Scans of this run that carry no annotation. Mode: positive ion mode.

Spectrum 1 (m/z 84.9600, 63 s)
56.9654 100
84.9601 28

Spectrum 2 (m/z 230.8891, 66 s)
84.9601 79
145.0172 32
163.0275 46
175.0448 32
177.0966 36
191.0228 32
191.0588 41
203.1123 100
208.9542 65
221.1230 19

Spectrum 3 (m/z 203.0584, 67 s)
84.9600 73
85.0137 12
98.9755 20
103.0239 14
117.9797 18
129.0393 13
145.0166 24
161.0117 29
163.0269 30
175.0809 100

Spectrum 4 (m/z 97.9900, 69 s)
56.9654 100
72.9375 5
79.0181 6
87.0042 5
88.0235 4

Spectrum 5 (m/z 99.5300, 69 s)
56.9655 100
70.0131 18
79.0183 52
82.0141 6
88.0235 29

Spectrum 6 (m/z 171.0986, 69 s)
69.0703 7
71.9523 7
84.9600 100
88.9529 58
109.9587 10
112.0062 31
130.0166 37
130.9660 9
131.0187 10
171.0987 77

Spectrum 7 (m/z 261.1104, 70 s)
84.9601 50
173.0485 31
175.0643 25
191.0585 100
197.0125 32
219.0534 44
220.9432 46
233.1062 32
237.9082 33
261.1090 97

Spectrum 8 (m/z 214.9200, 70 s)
84.9601 85
95.0494 19
109.1015 28
127.1122 100
179.0015 75
197.0127 98

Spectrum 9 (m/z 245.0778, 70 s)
84.9601 36
175.0643 16
186.9225 28
203.0592 31
204.9327 15
217.0750 6
220.9816 8
221.0700 15
221.9309 17
245.0779 100

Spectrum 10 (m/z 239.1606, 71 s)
59.0498 4
84.9600 20
90.9770 41
105.0336 17
163.0751 12
198.0441 5
216.0541 6
216.9513 12
220.9440 11
239.1608 100

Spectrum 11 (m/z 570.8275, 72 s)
90.9769 67
156.0932 4
220.9339 100
220.9540 6
282.9080 5
288.9207 54
300.9131 4
304.8959 5
345.1590 4
350.8881 15

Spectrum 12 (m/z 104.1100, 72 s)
56.9654 3
58.0658 1
60.0814 14
68.9827 8
84.0154 1
84.9600 1
85.9635 1
86.9930 23
104.1070 100

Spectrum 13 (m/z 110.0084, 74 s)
56.9654 100
70.0131 16
79.0183 56
87.0043 7
88.0234 29

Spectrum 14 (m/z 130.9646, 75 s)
56.9654 9
71.9408 71
71.9523 23
72.9377 100
84.9601 18
88.9905 5
90.9481 22
112.9668 32
113.9637 74
114.0914 9

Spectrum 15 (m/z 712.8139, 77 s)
63.9192 4
90.9769 80
104.0077 4
158.9640 47
160.9083 4
220.9343 22
226.9506 56
236.9079 4
288.9218 55
304.8944 100

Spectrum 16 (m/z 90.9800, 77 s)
56.9655 100
62.9824 7
71.0295 12
72.9376 19
79.0184 15
88.0234 4

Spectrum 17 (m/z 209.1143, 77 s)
56.9655 8
84.9599 100
125.9857 12
132.9030 9
145.0167 15
163.0279 31
191.0226 9
209.1151 33

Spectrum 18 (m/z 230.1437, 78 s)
60.0563 13
84.9603 5
106.0317 3
147.9004 3
230.1434 100

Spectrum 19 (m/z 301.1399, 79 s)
72.9182 6
107.9136 4
164.9199 65
167.1201 4
197.9632 4
214.9174 25
232.9281 23
245.0787 15
250.9391 5
301.1389 100

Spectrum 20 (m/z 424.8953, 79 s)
90.9770 56
220.9341 100
288.9212 13

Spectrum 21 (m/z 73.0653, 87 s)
55.0549 13
56.9654 100
73.0653 64

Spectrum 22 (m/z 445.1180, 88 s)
73.0472 16
149.0444 7
158.9960 100
170.9962 17
177.0066 14
189.0077 14
219.0168 46
265.0222 20
279.0368 6
359.0259 6

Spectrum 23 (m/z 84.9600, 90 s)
56.9655 100
84.9601 33

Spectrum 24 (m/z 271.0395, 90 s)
90.9766 4
104.9923 100
116.9922 41
135.0029 23
150.9851 8
157.0831 11
165.0006 16
165.0138 3
177.0004 4
203.0519 55

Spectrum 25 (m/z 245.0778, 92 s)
72.9199 6
84.9600 12
98.9760 6
115.0367 23
141.0907 7
148.8199 7
198.9883 86
203.0522 100
204.0565 7
245.0779 49

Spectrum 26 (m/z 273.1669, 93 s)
84.9603 4
98.9758 3
158.9965 3
186.9224 6
192.1378 5
201.1260 3
204.9306 3
214.9162 27
232.9268 24
273.1655 100

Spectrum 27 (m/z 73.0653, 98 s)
50.6386 7
53.1626 9
54.1768 7
55.0548 15
60.5046 7
67.6520 7
73.0653 100

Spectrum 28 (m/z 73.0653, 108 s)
53.4181 12
55.0548 25
60.2300 12
60.2637 14
73.0653 100

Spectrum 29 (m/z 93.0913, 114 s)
56.9655 100
71.0295 6
75.0265 44
91.0546 37

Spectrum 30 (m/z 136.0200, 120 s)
56.9428 20
72.9377 43
73.0653 100
74.0684 15
74.9533 23
81.0702 5
89.0599 20
90.9480 45
118.9421 21
136.0211 74

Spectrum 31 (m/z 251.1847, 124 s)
59.0498 35
98.9847 14
101.0600 7
118.9420 4
120.0573 14
149.0231 100
150.0270 4
152.0463 4
162.1002 4
233.1903 4

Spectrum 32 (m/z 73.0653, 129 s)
50.6388 17
54.1104 13
59.7383 19
60.2626 15
73.0652 100

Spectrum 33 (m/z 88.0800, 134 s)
56.9655 7
70.0657 18
72.0449 8
88.0760 100

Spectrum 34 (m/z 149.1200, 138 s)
59.0495 25
73.0651 96
74.8781 19
121.0282 100
131.9292 45

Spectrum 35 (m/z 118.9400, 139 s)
78.9973 3
90.9478 3
91.0544 100
92.0578 4
102.0130 3

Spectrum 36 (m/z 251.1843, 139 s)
59.0497 30
98.9844 6
101.0600 5
120.0571 19
149.0228 100
162.0998 4
168.1801 3
177.0538 6
190.7981 3
247.8085 3

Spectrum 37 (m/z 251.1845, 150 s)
59.0498 47
95.0859 4
98.9844 15
101.0603 4
120.0570 25
149.0230 100
177.0549 5
224.0912 5
233.1904 5
237.9757 3

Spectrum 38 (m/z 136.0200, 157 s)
72.9376 8
73.0652 100
74.0686 10
74.9532 5
89.0603 15
90.9481 16
95.0495 5
113.9379 4
118.9429 5
136.0213 90

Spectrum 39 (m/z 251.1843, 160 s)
59.0498 30
90.0237 4
98.9845 5
120.0574 16
136.8192 4
149.0229 100
162.0992 4
162.8701 3
163.0753 5
233.1903 3

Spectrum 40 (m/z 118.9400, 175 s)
57.0705 3
72.9377 10
90.9481 3
91.0546 100
97.0079 4

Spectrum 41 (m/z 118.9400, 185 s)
72.9377 17
90.9478 11
91.0546 100
102.0131 3
118.9430 3

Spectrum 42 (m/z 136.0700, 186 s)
55.9349 4
56.9430 25
72.9377 81
73.0653 14
74.0685 11
74.9533 17
81.0703 4
90.9480 100
91.0544 4
118.9426 41

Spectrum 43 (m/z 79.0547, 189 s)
63.9984 27
75.7044 10
79.0547 100

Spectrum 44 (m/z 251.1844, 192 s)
59.0497 37
95.0857 3
98.9846 4
101.0602 5
114.0916 5
120.0571 13
149.0229 100
162.1003 4
177.0545 3
233.1920 5

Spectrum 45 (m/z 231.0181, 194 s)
113.9345 6
114.0916 8
115.0949 8
127.1118 6
168.0293 8
170.0258 100
186.0210 60
188.0358 55
204.0320 23
214.0152 91

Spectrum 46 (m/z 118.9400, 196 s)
56.9428 4
72.9375 13
90.9479 11
91.0545 100
118.9428 3

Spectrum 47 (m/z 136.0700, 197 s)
56.9428 26
72.9376 74
73.0653 27
74.0686 16
74.9532 28
81.0705 4
89.0603 3
90.9479 100
91.0547 4
118.9425 37

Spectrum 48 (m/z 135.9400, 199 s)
56.9429 8
72.9376 37
73.0653 100
74.0686 9
74.9532 9
89.0600 22
90.9480 51
95.0494 7
107.0491 8
118.9425 20

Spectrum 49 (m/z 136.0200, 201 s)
56.9429 24
72.9376 62
73.0653 100
74.0685 12
74.9532 21
89.0600 19
90.9479 73
91.0545 4
118.9426 29
136.0210 76

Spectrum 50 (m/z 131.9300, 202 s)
60.0450 5
69.0704 4
72.9376 100
73.0653 16
85.0653 4
90.9480 24
113.9637 77
114.0914 53

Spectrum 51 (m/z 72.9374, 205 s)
50.6371 19
50.6392 20
55.0184 22
55.0548 100
56.0500 19
72.9373 32

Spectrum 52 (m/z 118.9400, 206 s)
56.9427 6
72.9377 18
78.9975 3
90.9478 12
91.0546 100
102.0135 6
118.9430 4

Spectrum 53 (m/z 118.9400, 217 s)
56.9429 8
72.9376 23
90.9480 15
91.0545 100

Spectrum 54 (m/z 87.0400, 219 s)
56.9655 13
59.0498 28
60.0815 12
70.0657 100

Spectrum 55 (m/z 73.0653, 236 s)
55.0549 29
55.6640 16
73.0652 100

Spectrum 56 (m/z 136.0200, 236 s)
56.9428 36
72.9376 66
73.0652 100
74.0686 18
74.9532 33
89.0601 21
90.9479 66
107.0495 5
118.9425 37
136.0212 83

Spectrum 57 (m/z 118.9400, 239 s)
56.9428 6
72.9377 20
90.9479 16
91.0545 100
102.0133 3
118.9430 7

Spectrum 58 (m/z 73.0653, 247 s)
55.0548 21
56.0503 10
62.0927 10
73.0651 100

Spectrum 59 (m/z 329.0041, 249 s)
91.0545 34
98.9843 100
114.0915 10
149.0230 19
208.8819 4
226.8945 3
254.8873 3
264.8731 11

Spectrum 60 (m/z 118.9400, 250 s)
56.9428 6
72.9376 15
78.9975 3
90.9479 12
91.0545 100
97.0078 3
118.9432 3

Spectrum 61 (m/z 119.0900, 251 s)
56.9428 9
65.9751 3
72.9377 18
77.0234 3
78.9978 6
90.0219 4
90.9480 5
91.0546 100
97.0080 4
102.0134 9

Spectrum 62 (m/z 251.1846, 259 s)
59.0497 30
98.9843 5
101.0597 9
120.0568 18
130.9662 4
149.0229 100
150.0259 4
177.0548 4
194.9407 9
233.1893 5

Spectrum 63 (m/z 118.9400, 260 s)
56.9429 6
72.9376 19
90.9480 14
91.0545 100
102.0133 4
118.9427 4

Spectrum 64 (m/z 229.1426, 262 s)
83.0860 4
95.0859 14
109.1014 5
113.9636 100
114.0914 4
130.9660 5
131.9742 10
141.0904 5
211.9315 14
229.1397 6

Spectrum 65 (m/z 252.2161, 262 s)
59.0498 61
73.0653 16
101.0601 26
113.9636 60
120.0571 33
137.0956 9
149.0228 100
150.0262 11
154.9663 9
224.0918 8

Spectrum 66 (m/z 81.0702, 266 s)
79.0547 70
81.0704 100

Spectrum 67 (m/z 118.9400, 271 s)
56.9428 5
72.9377 17
90.9478 10
91.0545 100
102.0132 5

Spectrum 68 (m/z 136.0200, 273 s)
56.9429 23
72.9376 66
73.0653 100
74.0686 17
74.9532 24
89.0601 21
90.9479 91
91.0546 3
118.9426 34
136.0211 63

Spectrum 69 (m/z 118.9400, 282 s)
56.9427 6
72.9376 20
90.9480 17
91.0545 100
101.0601 7

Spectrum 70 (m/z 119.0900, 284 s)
56.9427 4
72.9375 19
78.9973 9
90.9477 14
91.0545 100
92.0578 3
97.0078 6
102.0130 6

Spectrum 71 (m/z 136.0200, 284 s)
56.9428 34
72.9376 65
73.0652 100
74.0686 14
74.9533 38
78.0919 6
89.0600 25
90.9479 81
118.9426 26
136.0211 58

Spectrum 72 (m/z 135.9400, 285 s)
56.9428 19
72.9376 34
73.0652 100
74.9532 16
89.0599 23
90.9478 36
95.0495 3
95.0858 4
118.9428 17

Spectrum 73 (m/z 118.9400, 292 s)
56.9428 8
72.9376 24
90.9479 20
91.0545 100
118.9429 7

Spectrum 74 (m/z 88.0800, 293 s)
56.9655 5
70.0657 24
72.0448 12
88.0760 100

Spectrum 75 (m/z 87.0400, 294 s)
56.9653 11
59.0496 12
70.0657 100
72.9374 9

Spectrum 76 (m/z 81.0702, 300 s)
79.0547 79
81.0703 100

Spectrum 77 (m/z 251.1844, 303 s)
59.0498 30
98.9845 5
101.0598 4
120.0566 15
137.0968 3
149.0229 100
150.0263 8
177.0543 4
232.9231 3
233.1889 4

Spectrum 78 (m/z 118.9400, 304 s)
56.9429 7
72.9376 17
90.9481 11
91.0545 100
97.0077 3
100.1124 3
102.0135 6
118.9427 6

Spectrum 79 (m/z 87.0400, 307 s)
56.9655 12
59.0497 15
70.0656 100

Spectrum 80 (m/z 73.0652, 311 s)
51.5216 9
52.5830 9
54.0346 9
54.1323 8
55.0549 23
56.0500 15
60.2633 10
69.8233 10
73.0653 100

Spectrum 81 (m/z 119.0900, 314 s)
56.9429 6
72.9375 25
78.9974 5
90.9480 25
91.0545 100
92.0581 4
102.0133 4

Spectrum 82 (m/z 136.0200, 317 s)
56.9429 24
59.0497 4
72.9376 71
73.0653 100
74.0688 6
74.9532 18
89.0600 20
90.9480 87
118.9427 32
136.0210 59

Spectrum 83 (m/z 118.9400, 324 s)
72.9376 21
78.9974 6
90.9479 14
91.0545 100
102.0134 7
118.9426 6

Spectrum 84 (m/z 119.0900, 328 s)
56.9428 8
72.9376 22
78.9974 6
90.9480 12
91.0545 100
102.0132 6

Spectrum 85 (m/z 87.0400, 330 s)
56.9653 18
59.0497 22
60.0814 9
70.0656 100

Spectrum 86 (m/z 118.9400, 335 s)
72.9377 27
90.9480 16
91.0546 100
118.9428 4

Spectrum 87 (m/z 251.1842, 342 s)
59.0497 27
98.9841 4
101.0597 4
120.0568 18
149.0228 100
150.0270 4
194.9403 5
237.9042 4

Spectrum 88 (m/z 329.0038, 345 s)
91.0543 24
98.9844 100
148.8180 4
149.0228 7
208.0487 4
208.8814 4
236.8773 6
246.8625 6
264.8735 15
282.8830 5

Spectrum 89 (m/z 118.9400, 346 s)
72.9375 14
78.9974 4
90.9478 11
91.0545 100
102.0133 3
118.9427 7

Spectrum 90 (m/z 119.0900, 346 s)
56.9429 4
72.9377 16
78.9975 7
90.9478 17
91.0544 100
92.0581 4
102.0133 7

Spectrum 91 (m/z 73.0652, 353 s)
55.0549 42
60.7650 18
64.1730 15
69.1651 17
70.0771 15
73.0654 100

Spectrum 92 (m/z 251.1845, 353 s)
59.0498 29
95.0860 4
98.9846 10
101.0599 10
120.0571 16
149.0229 100

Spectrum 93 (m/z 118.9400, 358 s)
56.9428 3
72.9377 20
90.9480 14
91.0545 100
92.0580 3
118.9429 6

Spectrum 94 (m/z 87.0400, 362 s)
56.9654 19
59.0498 21
60.0813 12
70.0656 100

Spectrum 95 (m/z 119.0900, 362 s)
56.9428 4
72.9377 24
78.9974 7
90.9480 17
91.0545 100
97.0081 3
102.0133 5

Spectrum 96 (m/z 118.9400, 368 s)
56.9428 4
72.9376 17
78.9976 4
90.9479 15
91.0545 100
102.0134 3
118.9430 3

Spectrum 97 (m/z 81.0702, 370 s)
79.0547 77
81.0703 100

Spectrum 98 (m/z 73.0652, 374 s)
50.6379 18
52.2299 16
55.0549 23
60.2639 17
63.6291 16
73.0653 100

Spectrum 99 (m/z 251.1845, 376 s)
59.0498 39
98.9846 7
101.0600 7
120.0569 23
149.0229 100
150.0268 4
162.1003 3
178.0518 4
205.0158 4
233.1907 4

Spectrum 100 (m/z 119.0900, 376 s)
72.9376 14
78.9975 7
90.9479 15
91.0545 100
102.0133 4

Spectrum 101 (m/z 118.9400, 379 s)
72.9376 13
90.9481 9
91.0546 100
97.0080 3
102.0133 4

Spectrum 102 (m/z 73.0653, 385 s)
55.0548 32
68.5036 16
73.0653 100

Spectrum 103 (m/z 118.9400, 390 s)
72.9375 14
78.9974 3
90.9480 9
91.0545 100
118.9430 3

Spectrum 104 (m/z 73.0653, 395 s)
53.4149 14
55.0549 18
73.0652 100

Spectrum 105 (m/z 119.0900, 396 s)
72.9378 13
78.9976 4
90.9481 11
91.0545 100
92.0579 3
97.0077 3
102.0132 4

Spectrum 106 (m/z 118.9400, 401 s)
72.9376 10
91.0545 100
100.1122 4

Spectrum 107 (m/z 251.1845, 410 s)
59.0499 38
81.0703 3
98.9844 7
101.0601 6
113.9379 4
120.0568 16
149.0229 100
177.0544 5
194.9417 4
233.1902 5

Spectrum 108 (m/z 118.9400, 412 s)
57.0705 3
72.9377 8
77.0233 4
78.9974 3
90.9482 10
91.0545 100
97.0082 3
100.1125 5

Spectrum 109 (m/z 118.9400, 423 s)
72.9377 7
77.0232 4
78.9976 4
91.0545 100
97.0079 4
102.0133 8

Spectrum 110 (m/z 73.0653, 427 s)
55.0549 18
56.0501 10
61.7187 8
62.9662 7
63.7639 8
66.0559 6
69.2984 8
73.0652 100

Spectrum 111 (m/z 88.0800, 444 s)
56.9654 3
58.0658 3
70.0656 20
72.0450 14
88.0760 100

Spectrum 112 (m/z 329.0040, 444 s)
75.0267 3
91.0545 38
98.9844 100
114.0913 6
149.0231 15
208.8826 5
236.8780 6
246.8633 3
264.8734 17
282.8808 3

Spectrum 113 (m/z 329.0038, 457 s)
91.0545 27
98.9843 100
114.0913 14
131.0486 5
137.0593 3
149.0227 19
174.9914 3
236.8777 4
246.8634 7
264.8735 9

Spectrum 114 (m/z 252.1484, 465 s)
59.0498 13
73.0652 2
98.9843 1
101.0599 15
113.9638 2
120.0568 2
149.0229 24
150.0263 4
230.0468 2
252.1486 100

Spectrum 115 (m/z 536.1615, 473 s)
73.0474 8
113.9326 7
149.0444 48
167.0554 13
221.0854 9
223.0637 7
281.0504 43
299.0610 100
344.9753 25
463.4884 7

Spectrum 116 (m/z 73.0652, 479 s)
50.6396 19
52.6667 17
56.0503 21
60.2645 19
62.5725 22
73.0653 100

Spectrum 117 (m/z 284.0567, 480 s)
63.0001 7
98.9844 6
107.0494 26
114.0911 7
144.0532 5
160.9758 5
161.0960 7
240.2325 7
243.0317 23
261.0411 100

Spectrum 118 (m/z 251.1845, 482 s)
59.0498 52
98.9843 12
101.0600 14
120.0571 5
130.9671 4
149.0231 100
150.0268 8
177.0548 11
194.9411 4
233.1908 5

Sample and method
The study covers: Bacteria, Fungi
Instrument: Q Exactive Plus
Setting: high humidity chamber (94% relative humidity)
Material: building material coupon swab
Title: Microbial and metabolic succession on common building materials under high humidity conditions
